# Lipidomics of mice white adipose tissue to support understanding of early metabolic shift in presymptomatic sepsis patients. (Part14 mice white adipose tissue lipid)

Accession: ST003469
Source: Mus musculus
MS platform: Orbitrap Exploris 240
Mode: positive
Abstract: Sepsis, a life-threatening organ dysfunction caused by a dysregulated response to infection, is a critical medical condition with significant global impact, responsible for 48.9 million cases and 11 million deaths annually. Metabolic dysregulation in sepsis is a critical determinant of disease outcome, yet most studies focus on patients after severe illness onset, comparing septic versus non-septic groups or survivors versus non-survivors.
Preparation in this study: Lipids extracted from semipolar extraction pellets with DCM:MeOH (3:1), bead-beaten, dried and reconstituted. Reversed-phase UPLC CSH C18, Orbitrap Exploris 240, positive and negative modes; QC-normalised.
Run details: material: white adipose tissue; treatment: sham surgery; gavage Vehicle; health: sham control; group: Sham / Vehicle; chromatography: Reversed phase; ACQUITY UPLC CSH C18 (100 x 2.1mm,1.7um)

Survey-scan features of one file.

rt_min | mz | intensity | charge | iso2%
1.45 | 576.332 | 1.4e6 | 1 | -
1.45 | 516.042 | 4.4e5 | - | -
1.45 | 507.171 | 4.1e5 | - | -
1.45 | 639.038 | 4.0e5 | - | -
1.45 | 590.348 | 3.1e5 | - | -
1.48 | 224.128 | 1.0e6 | - | -
1.49 | 424.363 | 8.6e5 | - | -
1.49 | 462.379 | 3.1e5 | - | -
1.49 | 209.054 | 2.6e5 | - | -
1.50 | 487.352 | 1.2e6 | 1 | -
1.50 | 336.326 | 2.9e5 | - | -
1.51 | 480.309 | 3.0e5 | - | -
1.51 | 508.303 | 2.4e5 | - | -
1.52 | 363.310 | 6.2e5 | 1 | -
1.52 | 377.326 | 2.8e5 | 1 | -
1.53 | 523.097 | 2.9e6 | 1 | 30
1.53 | 568.155 | 1.1e6 | 1 | 31
1.53 | 431.068 | 5.7e5 | 1 | 21
1.53 | 686.574 | 5.1e5 | 1 | -
1.53 | 380.337 | 4.5e5 | 1 | -
1.53 | 352.321 | 4.4e5 | 1 | -
1.53 | 387.205 | 4.3e5 | - | -
1.53 | 324.290 | 3.9e5 | 1 | -
1.53 | 311.258 | 2.7e5 | - | -
1.54 | 540.124 | 2.0e6 | 1 | 37
1.54 | 505.087 | 9.2e5 | 1 | 27
1.54 | 561.053 | 2.5e5 | 1 | 49
1.56 | 412.378 | 1.1e6 | 1 | -
1.56 | 456.266 | 2.3e5 | 1 | 30
1.57 | 355.070 | 3.0e6 | 1 | 16
1.57 | 319.284 | 5.8e5 | 1 | -
1.57 | 373.080 | 5.7e5 | 1 | 22
1.57 | 438.379 | 4.9e5 | 1 | -
1.57 | 394.353 | 2.3e5 | 1 | -
1.59 | 682.363 | 1.7e6 | 1 | 8
1.59 | 558.134 | 3.5e5 | 1 | 34
1.59 | 680.348 | 2.2e5 | 1 | -
1.60 | 710.394 | 2.6e6 | 1 | 9
1.60 | 637.305 | 1.3e6 | 1 | 7
1.60 | 696.380 | 4.2e5 | 1 | -
